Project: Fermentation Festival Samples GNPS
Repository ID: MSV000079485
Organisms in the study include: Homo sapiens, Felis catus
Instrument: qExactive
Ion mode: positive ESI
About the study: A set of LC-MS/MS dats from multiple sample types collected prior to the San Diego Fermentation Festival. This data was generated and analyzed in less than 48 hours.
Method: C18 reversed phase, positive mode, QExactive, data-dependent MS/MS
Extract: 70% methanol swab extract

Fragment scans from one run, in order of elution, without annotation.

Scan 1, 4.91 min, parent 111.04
| m/z | rel. int. |
|---|---|
| 111.0443 | 42 |
| 111.0557 | 7 |
| 111.0807 | 100 |
| 111.0917 | 38 |

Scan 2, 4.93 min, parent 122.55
| m/z | rel. int. |
|---|---|
| 100.0243 | 60 |
| 105.0338 | 100 |
| 116.9664 | 39 |
| 117.9664 | 18 |

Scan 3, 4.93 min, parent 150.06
| m/z | rel. int. |
|---|---|
| 105.0338 | 15 |
| 106.0371 | 48 |
| 150.0629 | 100 |

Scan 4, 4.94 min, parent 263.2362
| m/z | rel. int. |
|---|---|
| 105.0702 | 14 |
| 107.0858 | 19 |
| 109.1014 | 59 |
| 111.0808 | 5 |
| 113.0962 | 4 |
| 119.0856 | 24 |
| 121.1013 | 32 |
| 123.1169 | 30 |
| 133.1012 | 35 |
| 135.1167 | 25 |
| 137.0962 | 6 |
| 137.1324 | 14 |
| 147.1166 | 29 |
| 149.1323 | 24 |
| 151.1115 | 4 |
| 151.1480 | 11 |
| 161.1323 | 31 |
| 163.1480 | 20 |
| 165.1637 | 13 |
| 175.1479 | 23 |
| 177.1634 | 6 |
| 179.1791 | 9 |
| 189.1635 | 14 |
| 203.1793 | 6 |
| 217.1949 | 6 |
| 219.2101 | 9 |
| 245.2260 | 100 |
| 263.2365 | 98 |

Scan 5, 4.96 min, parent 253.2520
| m/z | rel. int. |
|---|---|
| 105.0702 | 15 |
| 107.0859 | 24 |
| 109.1014 | 100 |
| 111.1170 | 24 |
| 119.0857 | 20 |
| 121.1016 | 19 |
| 123.0442 | 18 |
| 123.0804 | 10 |
| 123.1169 | 70 |
| 133.1010 | 36 |
| 135.1171 | 20 |
| 137.0958 | 18 |
| 137.1324 | 30 |
| 141.1272 | 53 |
| 147.1168 | 23 |
| 151.1113 | 14 |
| 151.1481 | 10 |
| 155.1061 | 10 |
| 155.1428 | 57 |
| 161.1322 | 22 |
| 179.1065 | 25 |
| 181.1220 | 10 |
| 193.1948 | 10 |
| 217.1948 | 56 |
| 235.1691 | 15 |
| 235.2055 | 17 |
| 235.2416 | 12 |
| 253.2527 | 31 |

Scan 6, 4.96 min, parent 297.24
| m/z | rel. int. |
|---|---|
| 107.0858 | 58 |
| 109.1014 | 83 |
| 111.0808 | 18 |
| 113.0964 | 18 |
| 119.0856 | 26 |
| 121.1013 | 100 |
| 123.1168 | 53 |
| 125.0960 | 27 |
| 127.1118 | 56 |
| 131.0856 | 22 |
| 133.1010 | 26 |
| 135.0804 | 20 |
| 135.1167 | 82 |
| 137.1322 | 23 |
| 139.1116 | 22 |
| 141.1272 | 54 |
| 145.1010 | 20 |
| 147.1169 | 23 |
| 149.0958 | 21 |
| 149.1325 | 38 |
| 173.1324 | 20 |
| 181.1585 | 24 |
| 219.2100 | 18 |
| 233.2260 | 21 |
| 243.2102 | 34 |
| 261.2207 | 51 |
| 279.2312 | 72 |
| 283.0297 | 19 |

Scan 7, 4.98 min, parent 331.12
| m/z | rel. int. |
|---|---|
| 105.0338 | 31 |
| 121.0285 | 42 |
| 149.0596 | 100 |
| 165.0544 | 92 |

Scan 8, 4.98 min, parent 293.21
| m/z | rel. int. |
|---|---|
| 105.0338 | 4 |
| 105.0704 | 2 |
| 107.0858 | 3 |
| 109.0649 | 2 |
| 109.1014 | 3 |
| 119.0857 | 2 |
| 121.0649 | 2 |
| 121.1012 | 4 |
| 123.0804 | 3 |
| 123.1169 | 2 |
| 125.0961 | 4 |
| 133.1008 | 3 |
| 135.0805 | 2 |
| 135.1168 | 2 |
| 137.0958 | 3 |
| 145.1007 | 2 |
| 149.0596 | 19 |
| 149.0958 | 4 |
| 151.1115 | 12 |
| 159.1168 | 2 |
| 163.1113 | 4 |
| 165.1272 | 4 |
| 177.1272 | 3 |
| 191.1427 | 2 |
| 223.1331 | 2 |
| 247.2060 | 4 |
| 275.2000 | 7 |
| 293.2103 | 100 |

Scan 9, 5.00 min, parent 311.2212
| m/z | rel. int. |
|---|---|
| 101.0237 | 7 |
| 105.0701 | 9 |
| 107.0859 | 14 |
| 109.1014 | 18 |
| 119.0856 | 8 |
| 121.1012 | 11 |
| 123.1170 | 9 |
| 125.0961 | 20 |
| 131.0854 | 7 |
| 133.1013 | 9 |
| 135.0807 | 6 |
| 135.1169 | 10 |
| 137.0961 | 8 |
| 142.9384 | 24 |
| 145.1011 | 7 |
| 147.1166 | 7 |
| 149.0960 | 10 |
| 151.0752 | 7 |
| 151.1114 | 8 |
| 153.0905 | 7 |
| 163.1114 | 11 |
| 165.1270 | 11 |
| 167.1066 | 13 |
| 195.1387 | 7 |
| 247.2054 | 14 |
| 275.2002 | 22 |
| 293.2107 | 100 |
| 293.2454 | 7 |

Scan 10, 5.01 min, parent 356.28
| m/z | rel. int. |
|---|---|
| 109.1014 | 26 |
| 121.1012 | 10 |
| 123.1167 | 17 |
| 127.1116 | 23 |
| 128.1433 | 36 |
| 135.1165 | 16 |
| 137.0958 | 14 |
| 140.1067 | 17 |
| 141.1272 | 8 |
| 153.1271 | 12 |
| 154.1224 | 77 |
| 155.1431 | 9 |
| 158.1178 | 8 |
| 169.1220 | 46 |
| 169.1584 | 9 |
| 170.1533 | 10 |
| 172.1329 | 70 |
| 183.1378 | 20 |
| 196.1329 | 30 |
| 251.2355 | 16 |
| 261.2211 | 25 |
| 278.2471 | 21 |
| 279.2314 | 36 |
| 292.2344 | 20 |
| 296.2578 | 100 |
| 320.2612 | 9 |
| 338.2693 | 17 |
| 356.2787 | 59 |

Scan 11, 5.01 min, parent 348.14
| m/z | rel. int. |
|---|---|
| 105.0338 | 18 |
| 121.0285 | 27 |
| 149.0596 | 100 |
| 165.0545 | 90 |
| 174.9388 | 2 |
| 192.9493 | 1 |
| 225.0543 | 1 |

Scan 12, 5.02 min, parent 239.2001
| m/z | rel. int. |
|---|---|
| 105.0338 | 20 |
| 105.0702 | 14 |
| 107.0857 | 25 |
| 109.1014 | 100 |
| 111.1169 | 25 |
| 119.0857 | 31 |
| 121.1013 | 39 |
| 123.1169 | 58 |
| 133.1011 | 47 |
| 135.1166 | 14 |
| 137.0959 | 27 |
| 137.1322 | 35 |
| 147.1167 | 44 |
| 149.1322 | 8 |
| 151.1114 | 14 |
| 161.1324 | 22 |
| 165.1274 | 9 |
| 175.1480 | 8 |
| 177.1639 | 8 |
| 179.1793 | 13 |
| 186.1086 | 13 |
| 187.1162 | 12 |
| 193.1948 | 29 |
| 195.1137 | 10 |
| 196.1219 | 12 |
| 203.1792 | 100 |
| 211.2049 | 23 |
| 221.1898 | 50 |

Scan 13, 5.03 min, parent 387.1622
| m/z | rel. int. |
|---|---|
| 125.0966 | 3 |
| 136.9211 | 8 |
| 154.9319 | 29 |
| 172.9425 | 71 |
| 190.9530 | 53 |
| 208.9636 | 2 |
| 243.1624 | 1 |
| 305.1068 | 4 |
| 323.1192 | 24 |
| 341.1300 | 100 |
| 359.1399 | 14 |

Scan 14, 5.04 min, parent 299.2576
| m/z | rel. int. |
|---|---|
| 105.0701 | 18 |
| 107.0858 | 42 |
| 109.1014 | 100 |
| 111.0807 | 12 |
| 111.1170 | 32 |
| 119.0856 | 29 |
| 121.1012 | 26 |
| 123.1169 | 77 |
| 133.1011 | 52 |
| 135.1166 | 26 |
| 137.0962 | 14 |
| 137.1324 | 33 |
| 141.1272 | 89 |
| 147.1166 | 36 |
| 149.1322 | 20 |
| 151.1117 | 19 |
| 151.1478 | 12 |
| 155.1428 | 85 |
| 161.1322 | 34 |
| 163.1478 | 22 |
| 165.1268 | 16 |
| 175.1480 | 20 |
| 179.1431 | 12 |
| 189.1634 | 16 |
| 235.2410 | 16 |
| 245.2260 | 60 |
| 253.2527 | 21 |
| 263.2358 | 26 |

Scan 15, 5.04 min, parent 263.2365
| m/z | rel. int. |
|---|---|
| 105.0702 | 17 |
| 107.0858 | 21 |
| 109.1014 | 48 |
| 111.0808 | 6 |
| 119.0856 | 25 |
| 121.1012 | 29 |
| 123.1168 | 27 |
| 133.1011 | 34 |
| 135.1167 | 23 |
| 137.0961 | 7 |
| 137.1322 | 13 |
| 141.1272 | 5 |
| 147.1166 | 29 |
| 149.1324 | 23 |
| 151.1121 | 5 |
| 151.1479 | 8 |
| 161.1322 | 26 |
| 163.1478 | 19 |
| 165.1636 | 12 |
| 175.1481 | 19 |
| 177.1637 | 7 |
| 179.1794 | 7 |
| 189.1635 | 12 |
| 203.1795 | 6 |
| 217.1944 | 6 |
| 219.2103 | 8 |
| 245.2259 | 100 |
| 263.2365 | 89 |

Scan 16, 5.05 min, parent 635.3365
| m/z | rel. int. |
|---|---|
| 107.0856 | 1 |
| 109.1012 | 4 |
| 111.1167 | 1 |
| 121.1009 | 1 |
| 123.0804 | 1 |
| 125.0959 | 2 |
| 133.1007 | 2 |
| 135.1167 | 2 |
| 149.0591 | 1 |
| 163.1108 | 2 |
| 189.1109 | 4 |
| 203.1778 | 1 |
| 227.1274 | 11 |
| 245.0470 | 8 |
| 249.1093 | 43 |
| 254.2547 | 1 |
| 259.0621 | 9 |
| 263.2360 | 2 |
| 264.2387 | 2 |
| 275.0548 | 1 |
| 321.2005 | 2 |
| 337.1036 | 2 |
| 369.1858 | 1 |
| 409.2180 | 16 |
| 447.2350 | 31 |
| 475.2303 | 16 |
| 607.3079 | 1 |
| 635.3369 | 100 |

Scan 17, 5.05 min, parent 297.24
| m/z | rel. int. |
|---|---|
| 107.0858 | 51 |
| 109.1014 | 100 |
| 119.0855 | 23 |
| 121.1013 | 67 |
| 123.1169 | 41 |
| 125.0960 | 40 |
| 127.1117 | 50 |
| 131.0854 | 16 |
| 133.1012 | 21 |
| 135.1168 | 99 |
| 137.0961 | 17 |
| 137.1322 | 30 |
| 139.1116 | 22 |
| 141.1272 | 21 |
| 147.1166 | 15 |
| 149.0961 | 15 |
| 149.1323 | 27 |
| 151.1478 | 15 |
| 153.1272 | 55 |
| 159.1168 | 15 |
| 161.1324 | 18 |
| 169.1218 | 27 |
| 173.1325 | 18 |
| 233.2265 | 18 |
| 243.2111 | 28 |
| 251.2358 | 18 |
| 261.2209 | 63 |
| 279.2315 | 74 |

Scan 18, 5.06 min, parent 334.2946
| m/z | rel. int. |
|---|---|
| 107.0857 | 25 |
| 109.1014 | 68 |
| 111.1170 | 50 |
| 119.0856 | 24 |
| 121.1012 | 25 |
| 123.1169 | 48 |
| 125.1325 | 20 |
| 133.1012 | 38 |
| 135.1167 | 27 |
| 137.0961 | 15 |
| 137.1324 | 26 |
| 141.1272 | 54 |
| 147.1166 | 35 |
| 149.1323 | 25 |
| 151.1115 | 20 |
| 155.1428 | 56 |
| 161.1322 | 36 |
| 163.1481 | 22 |
| 165.1270 | 24 |
| 175.1480 | 24 |
| 179.1430 | 22 |
| 189.1633 | 18 |
| 235.2412 | 14 |
| 245.2259 | 100 |
| 253.2522 | 28 |
| 263.2364 | 51 |
| 281.2471 | 32 |
| 299.2578 | 17 |

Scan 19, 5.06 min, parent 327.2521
| m/z | rel. int. |
|---|---|
| 105.0700 | 20 |
| 107.0857 | 45 |
| 109.1014 | 76 |
| 111.1170 | 32 |
| 113.0964 | 18 |
| 119.0858 | 27 |
| 121.1011 | 36 |
| 123.0808 | 23 |
| 123.1170 | 37 |
| 125.0595 | 19 |
| 125.0961 | 100 |
| 133.1011 | 33 |
| 135.1168 | 29 |
| 137.0959 | 22 |
| 139.1118 | 19 |
| 147.1169 | 29 |
| 149.1326 | 26 |
| 151.0755 | 19 |
| 161.1322 | 29 |
| 165.0910 | 17 |
| 175.1479 | 18 |
| 189.1118 | 30 |
| 193.1221 | 89 |
| 245.2258 | 29 |
| 263.2352 | 18 |
| 291.1950 | 28 |
| 291.2313 | 57 |
| 327.2502 | 70 |

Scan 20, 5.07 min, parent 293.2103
| m/z | rel. int. |
|---|---|
| 105.0701 | 4 |
| 107.0859 | 6 |
| 109.0650 | 5 |
| 109.1013 | 7 |
| 119.0856 | 5 |
| 121.1011 | 7 |
| 123.0804 | 3 |
| 125.0960 | 3 |
| 127.1117 | 7 |
| 131.0852 | 5 |
| 133.1009 | 4 |
| 135.1169 | 4 |
| 145.1010 | 6 |
| 149.0959 | 22 |
| 151.1115 | 14 |
| 159.1167 | 4 |
| 163.1114 | 19 |
| 165.1271 | 4 |
| 177.1273 | 5 |
| 179.1427 | 28 |
| 195.1377 | 4 |
| 205.1224 | 3 |
| 209.1167 | 3 |
| 223.1324 | 12 |
| 229.1941 | 3 |
| 247.2051 | 22 |
| 275.1998 | 17 |
| 293.2104 | 100 |

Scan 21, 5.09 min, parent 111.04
| m/z | rel. int. |
|---|---|
| 105.1141 | 100 |

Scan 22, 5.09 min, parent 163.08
| m/z | rel. int. |
|---|---|
| 105.0337 | 65 |
| 107.0856 | 3 |
| 109.0650 | 2 |
| 116.9663 | 24 |
| 119.0492 | 61 |
| 121.1012 | 2 |
| 139.9820 | 100 |
| 145.0652 | 2 |

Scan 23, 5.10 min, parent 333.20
| m/z | rel. int. |
|---|---|
| 105.0337 | 14 |
| 106.0372 | 5 |
| 107.0855 | 3 |
| 108.0888 | 1 |
| 109.1014 | 7 |
| 110.1046 | 3 |
| 111.0805 | 3 |
| 121.1011 | 3 |
| 122.1047 | 2 |
| 123.1168 | 3 |
| 124.1201 | 1 |
| 125.0961 | 2 |
| 135.1165 | 3 |
| 136.1200 | 2 |
| 137.1323 | 1 |
| 141.1269 | 3 |
| 149.0596 | 100 |
| 150.0629 | 87 |
| 157.0854 | 2 |
| 174.1208 | 2 |
| 175.0963 | 3 |
| 176.1000 | 2 |
| 234.2285 | 4 |
| 244.2146 | 3 |
| 262.2242 | 5 |
| 280.2344 | 7 |
| 315.1953 | 4 |
| 333.2030 | 65 |

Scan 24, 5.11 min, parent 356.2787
| m/z | rel. int. |
|---|---|
| 107.0858 | 5 |
| 109.1012 | 5 |
| 121.1012 | 9 |
| 123.1167 | 3 |
| 128.1435 | 5 |
| 133.1009 | 2 |
| 135.1167 | 7 |
| 137.1322 | 2 |
| 140.1068 | 2 |
| 142.1589 | 100 |
| 149.0960 | 2 |
| 149.1319 | 4 |
| 154.1221 | 3 |
| 167.1428 | 6 |
| 172.1332 | 3 |
| 183.1376 | 2 |
| 184.1693 | 25 |
| 233.2256 | 7 |
| 243.2095 | 3 |
| 251.2362 | 2 |
| 261.2207 | 20 |
| 278.2472 | 15 |
| 279.2311 | 7 |
| 296.2578 | 70 |
| 314.2683 | 5 |
| 320.2584 | 7 |
| 338.2684 | 15 |
| 356.2788 | 25 |

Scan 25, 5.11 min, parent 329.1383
| m/z | rel. int. |
|---|---|
| 105.0337 | 15 |
| 109.0649 | 1 |
| 119.0492 | 34 |
| 149.0596 | 74 |
| 155.0701 | 1 |
| 163.0751 | 100 |

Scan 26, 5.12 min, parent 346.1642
| m/z | rel. int. |
|---|---|
| 105.0337 | 7 |
| 119.0492 | 24 |
| 149.0595 | 73 |
| 163.0751 | 100 |

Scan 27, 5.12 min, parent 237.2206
| m/z | rel. int. |
|---|---|
| 105.0703 | 2 |
| 107.0857 | 36 |
| 109.0648 | 11 |
| 109.1014 | 54 |
| 111.0443 | 5 |
| 111.0807 | 14 |
| 111.1170 | 19 |
| 113.0962 | 6 |
| 121.1012 | 66 |
| 123.1169 | 33 |
| 125.0961 | 8 |
| 125.1324 | 2 |
| 127.1116 | 5 |
| 135.1167 | 72 |
| 137.1323 | 19 |
| 139.1116 | 8 |
| 149.1323 | 55 |
| 151.1476 | 6 |
| 153.0551 | 2 |
| 153.1268 | 5 |
| 163.1479 | 33 |
| 167.1427 | 5 |
| 177.1633 | 11 |
| 181.1581 | 4 |
| 191.1788 | 5 |
| 195.1011 | 4 |
| 219.2103 | 100 |
| 237.2208 | 94 |

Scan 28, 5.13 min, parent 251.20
| m/z | rel. int. |
|---|---|
| 105.0702 | 9 |
| 107.0857 | 29 |
| 109.1013 | 59 |
| 111.0804 | 14 |
| 113.0961 | 7 |
| 119.0856 | 17 |
| 121.1012 | 39 |
| 123.1171 | 22 |
| 127.1122 | 14 |
| 131.0851 | 7 |
| 133.1012 | 15 |
| 135.0799 | 5 |
| 135.1166 | 34 |
| 137.0960 | 44 |
| 141.0908 | 100 |
| 145.1011 | 10 |
| 149.0956 | 8 |
| 149.1317 | 14 |
| 151.1115 | 47 |
| 153.1270 | 8 |
| 159.1167 | 10 |
| 163.1112 | 8 |
| 169.1584 | 8 |
| 191.1789 | 8 |
| 195.1147 | 11 |
| 215.1796 | 9 |
| 233.1891 | 12 |
| 251.2007 | 39 |

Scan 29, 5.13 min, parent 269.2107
| m/z | rel. int. |
|---|---|
| 105.0700 | 4 |
| 107.0857 | 11 |
| 109.1014 | 31 |
| 111.0807 | 8 |
| 113.0962 | 7 |
| 119.0855 | 12 |
| 121.1012 | 15 |
| 123.1167 | 13 |
| 127.1117 | 16 |
| 131.0855 | 5 |
| 133.1010 | 9 |
| 135.1167 | 20 |
| 137.0959 | 17 |
| 137.1325 | 4 |
| 141.0908 | 100 |
| 141.1271 | 12 |
| 145.1010 | 4 |
| 149.1324 | 9 |
| 151.1116 | 17 |
| 153.1272 | 9 |
| 155.1064 | 42 |
| 159.1168 | 7 |
| 167.1428 | 4 |
| 205.1950 | 5 |
| 215.1796 | 5 |
| 223.2055 | 12 |
| 233.1895 | 9 |
| 251.2005 | 23 |

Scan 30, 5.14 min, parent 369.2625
| m/z | rel. int. |
|---|---|
| 105.0702 | 13 |
| 107.0858 | 36 |
| 109.1014 | 18 |
| 119.0856 | 18 |
| 121.1012 | 33 |
| 123.1168 | 8 |
| 125.0960 | 8 |
| 131.0856 | 7 |
| 133.1010 | 21 |
| 135.1168 | 42 |
| 145.1008 | 7 |
| 147.1163 | 16 |
| 149.1324 | 18 |
| 151.1115 | 26 |
| 159.1161 | 9 |
| 161.1322 | 28 |
| 163.1113 | 8 |
| 163.1479 | 7 |
| 171.1164 | 8 |
| 175.1479 | 8 |
| 179.1427 | 100 |
| 259.2055 | 7 |
| 277.2155 | 39 |
| 310.1536 | 7 |
| 328.1628 | 7 |
| 333.2432 | 10 |
| 351.2534 | 9 |
| 369.2605 | 25 |

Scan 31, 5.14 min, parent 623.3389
| m/z | rel. int. |
|---|---|
| 107.0854 | 1 |
| 109.1014 | 1 |
| 123.1168 | 1 |
| 125.0960 | 4 |
| 133.1009 | 2 |
| 135.1164 | 1 |
| 153.0909 | 1 |
| 161.0958 | 1 |
| 163.1110 | 1 |
| 173.0953 | 2 |
| 187.1331 | 1 |
| 189.1115 | 4 |
| 195.0993 | 1 |
| 209.1145 | 25 |
| 211.0938 | 16 |
| 227.1271 | 12 |
| 249.1089 | 2 |
| 273.2579 | 1 |
| 379.2076 | 1 |
| 383.2925 | 1 |
| 395.3277 | 1 |
| 407.3298 | 2 |
| 413.2502 | 3 |
| 425.3464 | 3 |
| 435.2341 | 44 |
| 437.2134 | 24 |
| 443.3512 | 1 |
| 623.3380 | 100 |

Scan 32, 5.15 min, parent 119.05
| m/z | rel. int. |
|---|---|
| 106.0413 | 3 |
| 107.0494 | 4 |
| 109.0650 | 39 |
| 117.0696 | 3 |
| 119.0492 | 100 |

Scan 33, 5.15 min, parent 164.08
| m/z | rel. int. |
|---|---|
| 105.0336 | 2 |
| 106.0372 | 6 |
| 110.0684 | 1 |
| 113.9639 | 6 |
| 116.9663 | 2 |
| 117.9661 | 2 |
| 119.0492 | 9 |
| 120.0525 | 33 |
| 131.9740 | 2 |
| 139.9822 | 2 |
| 140.9819 | 10 |
| 164.0785 | 100 |

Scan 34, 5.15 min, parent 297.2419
| m/z | rel. int. |
|---|---|
| 105.0701 | 14 |
| 107.0857 | 62 |
| 109.1013 | 81 |
| 119.0854 | 20 |
| 121.1012 | 100 |
| 123.1168 | 62 |
| 125.0959 | 24 |
| 127.1119 | 17 |
| 131.0855 | 25 |
| 133.1011 | 21 |
| 135.0807 | 16 |
| 135.1167 | 76 |
| 137.1324 | 36 |
| 139.1115 | 20 |
| 141.1274 | 21 |
| 145.1010 | 15 |
| 147.1166 | 16 |
| 149.0958 | 29 |
| 149.1323 | 32 |
| 155.1427 | 40 |
| 159.1171 | 20 |
| 161.1319 | 18 |
| 163.1110 | 17 |
| 173.1323 | 24 |
| 233.2263 | 22 |
| 243.2102 | 28 |
| 261.2209 | 78 |
| 279.2315 | 69 |

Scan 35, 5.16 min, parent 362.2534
| m/z | rel. int. |
|---|---|
| 111.0806 | 24 |
| 121.0649 | 1 |
| 125.0595 | 1 |
| 129.0911 | 7 |
| 139.0753 | 6 |
| 157.0856 | 54 |
| 175.0962 | 100 |

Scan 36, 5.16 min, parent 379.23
| m/z | rel. int. |
|---|---|
| 175.0152 | 100 |
| 193.0258 | 35 |
| 249.0881 | 22 |
| 267.0991 | 1 |
| 305.1506 | 2 |
| 323.1614 | 1 |

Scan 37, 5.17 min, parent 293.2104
| m/z | rel. int. |
|---|---|
| 107.0858 | 9 |
| 109.1013 | 6 |
| 111.0443 | 17 |
| 119.0856 | 6 |
| 121.1011 | 6 |
| 123.0805 | 5 |
| 131.0854 | 7 |
| 133.1011 | 7 |
| 135.0803 | 10 |
| 135.1168 | 5 |
| 145.1014 | 6 |
| 147.1166 | 5 |
| 149.0960 | 10 |
| 149.1323 | 4 |
| 151.1116 | 14 |
| 153.1272 | 5 |
| 159.1168 | 5 |
| 163.1116 | 11 |
| 165.1272 | 21 |
| 173.1322 | 4 |
| 177.0909 | 5 |
| 177.1269 | 6 |
| 193.1591 | 5 |
| 195.1012 | 5 |
| 229.1949 | 8 |
| 247.2054 | 21 |
| 275.2003 | 15 |
| 293.2105 | 100 |

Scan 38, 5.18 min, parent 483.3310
| m/z | rel. int. |
|---|---|
| 107.0857 | 8 |
| 109.1014 | 4 |
| 121.1012 | 3 |
| 123.0805 | 73 |
| 125.0961 | 31 |
| 135.0805 | 7 |
| 153.0907 | 7 |
| 163.0750 | 7 |
| 171.1013 | 13 |
| 189.1119 | 31 |
| 259.2053 | 4 |
| 275.2005 | 4 |
| 277.2158 | 10 |
| 287.1995 | 14 |
| 289.1784 | 4 |
| 291.2309 | 8 |
| 293.2105 | 13 |
| 307.2266 | 12 |
| 319.2269 | 9 |
| 365.2843 | 3 |
| 383.2935 | 17 |
| 393.2790 | 4 |
| 401.3043 | 53 |
| 411.2890 | 19 |
| 419.3149 | 48 |
| 429.2991 | 100 |
| 447.3090 | 50 |
| 465.3206 | 19 |

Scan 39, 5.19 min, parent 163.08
| m/z | rel. int. |
|---|---|
| 105.0338 | 100 |
| 116.9664 | 3 |
| 119.0492 | 8 |
| 139.9820 | 19 |

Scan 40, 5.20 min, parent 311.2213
| m/z | rel. int. |
|---|---|
| 105.0702 | 14 |
| 107.0857 | 25 |
| 109.1014 | 31 |
| 111.0442 | 23 |
| 119.0857 | 18 |
| 121.1012 | 24 |
| 123.1171 | 15 |
| 125.0960 | 31 |
| 131.0856 | 13 |
| 133.1010 | 24 |
| 135.0804 | 13 |
| 135.1166 | 25 |
| 145.1009 | 13 |
| 149.0959 | 23 |
| 151.1114 | 15 |
| 153.0908 | 20 |
| 153.1271 | 22 |
| 163.1114 | 25 |
| 165.1272 | 17 |
| 177.1271 | 13 |
| 181.1221 | 21 |
| 223.1327 | 13 |
| 229.1948 | 16 |
| 247.2051 | 55 |
| 257.1894 | 13 |
| 265.2155 | 14 |
| 275.2000 | 64 |
| 293.2104 | 100 |

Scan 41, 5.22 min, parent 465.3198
| m/z | rel. int. |
|---|---|
| 105.0706 | 6 |
| 107.0857 | 17 |
| 109.1012 | 7 |
| 111.0806 | 7 |
| 119.0857 | 9 |
| 121.1010 | 7 |
| 123.0804 | 19 |
| 125.0961 | 21 |
| 133.1011 | 6 |
| 135.1161 | 6 |
| 145.1016 | 5 |
| 147.1165 | 7 |
| 149.0962 | 9 |
| 149.1330 | 6 |
| 153.0908 | 6 |
| 159.1174 | 8 |
| 173.0960 | 5 |
| 173.1313 | 5 |
| 177.1264 | 7 |
| 189.1118 | 8 |
| 217.1571 | 6 |
| 275.2007 | 7 |
| 291.2269 | 6 |
| 349.1976 | 8 |
| 401.3029 | 38 |
| 411.2874 | 25 |
| 429.2996 | 100 |
| 447.3106 | 10 |

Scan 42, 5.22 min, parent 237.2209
| m/z | rel. int. |
|---|---|
| 107.0858 | 36 |
| 109.1014 | 49 |
| 111.0805 | 11 |
| 111.1171 | 20 |
| 113.0598 | 6 |
| 113.0960 | 5 |
| 115.1118 | 2 |
| 121.1012 | 72 |
| 123.1168 | 40 |
| 125.0597 | 3 |
| 125.0960 | 9 |
| 125.1320 | 2 |
| 127.1115 | 2 |
| 135.0809 | 2 |
| 135.1167 | 75 |
| 137.1323 | 27 |
| 139.1117 | 6 |
| 141.1275 | 2 |
| 149.1324 | 55 |
| 151.1480 | 3 |
| 153.1273 | 5 |
| 163.1480 | 34 |
| 167.1426 | 3 |
| 177.1279 | 2 |
| 177.1638 | 14 |
| 219.1755 | 3 |
| 219.2104 | 99 |
| 237.2210 | 100 |

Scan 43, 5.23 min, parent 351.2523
| m/z | rel. int. |
|---|---|
| 105.0701 | 24 |
| 107.0859 | 37 |
| 109.0651 | 11 |
| 109.1013 | 35 |
| 113.0599 | 32 |
| 119.0856 | 18 |
| 121.1014 | 17 |
| 123.0054 | 14 |
| 123.1169 | 14 |
| 125.0961 | 18 |
| 133.1011 | 37 |
| 135.1168 | 19 |
| 147.1165 | 28 |
| 149.0596 | 23 |
| 149.1325 | 13 |
| 151.1116 | 100 |
| 161.1321 | 24 |
| 163.1476 | 8 |
| 165.1275 | 17 |
| 175.1481 | 11 |
| 179.1425 | 12 |
| 223.0941 | 9 |
| 231.2108 | 13 |
| 241.1943 | 9 |
| 249.2207 | 13 |
| 259.2046 | 11 |
| 277.2157 | 58 |
| 351.2513 | 16 |

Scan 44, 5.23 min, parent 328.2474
| m/z | rel. int. |
|---|---|
| 105.0700 | 11 |
| 107.0859 | 19 |
| 109.0648 | 7 |
| 109.1014 | 21 |
| 113.0962 | 11 |
| 119.0858 | 17 |
| 121.1015 | 11 |
| 123.0804 | 10 |
| 125.0961 | 100 |
| 133.1013 | 21 |
| 135.0802 | 12 |
| 135.1168 | 12 |
| 137.0958 | 18 |
| 145.1013 | 8 |
| 149.0958 | 10 |
| 151.1117 | 27 |
| 159.1166 | 9 |
| 163.1121 | 20 |
| 167.1062 | 8 |
| 177.1274 | 19 |
| 181.1224 | 9 |
| 223.1334 | 18 |
| 229.1951 | 11 |
| 247.2052 | 35 |
| 257.1898 | 9 |
| 265.2159 | 10 |
| 275.2002 | 52 |
| 293.2103 | 85 |

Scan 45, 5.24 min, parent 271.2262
| m/z | rel. int. |
|---|---|
| 105.0701 | 20 |
| 107.0858 | 24 |
| 109.1014 | 58 |
| 111.1171 | 28 |
| 119.0856 | 47 |
| 121.1012 | 39 |
| 123.0807 | 16 |
| 123.1168 | 30 |
| 125.0961 | 9 |
| 133.1012 | 60 |
| 135.1167 | 49 |
| 137.0961 | 23 |
| 137.1322 | 20 |
| 139.1119 | 8 |
| 147.1167 | 50 |
| 149.1320 | 14 |
| 151.1116 | 19 |
| 151.1480 | 17 |
| 161.1323 | 41 |
| 165.1272 | 15 |
| 175.1479 | 20 |
| 177.1630 | 8 |
| 179.1425 | 9 |
| 189.1632 | 7 |
| 191.1789 | 14 |
| 193.1949 | 21 |
| 217.1948 | 100 |
| 235.2055 | 30 |

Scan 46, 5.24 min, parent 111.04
| m/z | rel. int. |
|---|---|
| 102.9567 | 100 |

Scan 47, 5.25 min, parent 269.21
| m/z | rel. int. |
|---|---|
| 105.0702 | 10 |
| 107.0858 | 65 |
| 109.1014 | 51 |
| 119.0856 | 9 |
| 121.1013 | 100 |
| 123.1168 | 35 |
| 127.1116 | 22 |
| 131.0853 | 9 |
| 133.1012 | 14 |
| 135.0804 | 17 |
| 135.1166 | 77 |
| 137.1321 | 14 |
| 139.0753 | 9 |
| 139.1116 | 64 |
| 141.1276 | 20 |
| 145.1010 | 10 |
| 149.0959 | 11 |
| 149.1324 | 29 |
| 153.0910 | 11 |
| 155.1429 | 23 |
| 159.1167 | 10 |
| 163.1476 | 9 |
| 169.1221 | 10 |
| 205.1949 | 87 |
| 215.1791 | 33 |
| 223.2050 | 39 |
| 233.1889 | 27 |
| 251.2006 | 27 |

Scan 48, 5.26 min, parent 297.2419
| m/z | rel. int. |
|---|---|
| 105.0702 | 21 |
| 107.0858 | 61 |
| 109.1014 | 93 |
| 111.0804 | 26 |
| 119.0853 | 27 |
| 121.1012 | 91 |
| 123.0803 | 25 |
| 123.1168 | 46 |
| 125.0961 | 26 |
| 131.0852 | 25 |
| 133.1014 | 32 |
| 135.0805 | 33 |
| 135.1167 | 91 |
| 137.1322 | 24 |
| 139.1117 | 21 |
| 141.1272 | 27 |
| 145.1013 | 22 |
| 147.1170 | 23 |
| 149.0962 | 23 |
| 149.1326 | 40 |
| 153.1270 | 24 |
| 155.1432 | 28 |
| 161.1323 | 22 |
| 169.1578 | 24 |
| 233.2267 | 23 |
| 243.2105 | 42 |
| 261.2209 | 61 |
| 279.2315 | 100 |

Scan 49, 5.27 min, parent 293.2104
| m/z | rel. int. |
|---|---|
| 105.0702 | 10 |
| 107.0856 | 13 |
| 109.0651 | 9 |
| 109.1012 | 17 |
| 119.0855 | 11 |
| 121.0649 | 7 |
| 121.1013 | 12 |
| 127.1117 | 29 |
| 131.0854 | 16 |
| 133.1012 | 9 |
| 135.0799 | 9 |
| 135.1165 | 12 |
| 145.1007 | 10 |
| 149.0959 | 48 |
| 151.1113 | 15 |
| 159.1167 | 8 |
| 163.1115 | 27 |
| 177.1269 | 7 |
| 179.1427 | 63 |
| 191.1064 | 7 |
| 195.1372 | 8 |
| 209.1166 | 10 |
| 223.1325 | 7 |
| 229.1946 | 12 |
| 247.2051 | 100 |
| 257.1905 | 8 |
| 275.1999 | 31 |
| 293.2094 | 96 |

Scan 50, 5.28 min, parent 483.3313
| m/z | rel. int. |
|---|---|
| 107.0858 | 4 |
| 109.0650 | 56 |
| 109.1011 | 3 |
| 125.0961 | 9 |
| 135.0801 | 3 |
| 139.1115 | 3 |
| 153.0907 | 3 |
| 171.1012 | 3 |
| 189.1120 | 8 |
| 259.2051 | 2 |
| 275.2006 | 3 |
| 277.2159 | 4 |
| 287.2001 | 3 |
| 303.1945 | 4 |
| 305.2479 | 3 |
| 313.2158 | 2 |
| 321.2418 | 9 |
| 331.2254 | 3 |
| 373.3117 | 3 |
| 383.2930 | 13 |
| 393.2782 | 4 |
| 401.3043 | 63 |
| 411.2884 | 23 |
| 419.3148 | 51 |
| 429.2992 | 100 |
| 447.3094 | 51 |
| 465.3210 | 11 |
| 483.3279 | 4 |

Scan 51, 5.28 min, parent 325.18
| m/z | rel. int. |
|---|---|
| 109.1013 | 2 |
| 110.9843 | 3 |
| 138.9789 | 32 |
| 156.9894 | 100 |
| 213.0518 | 20 |
| 307.2612 | 1 |
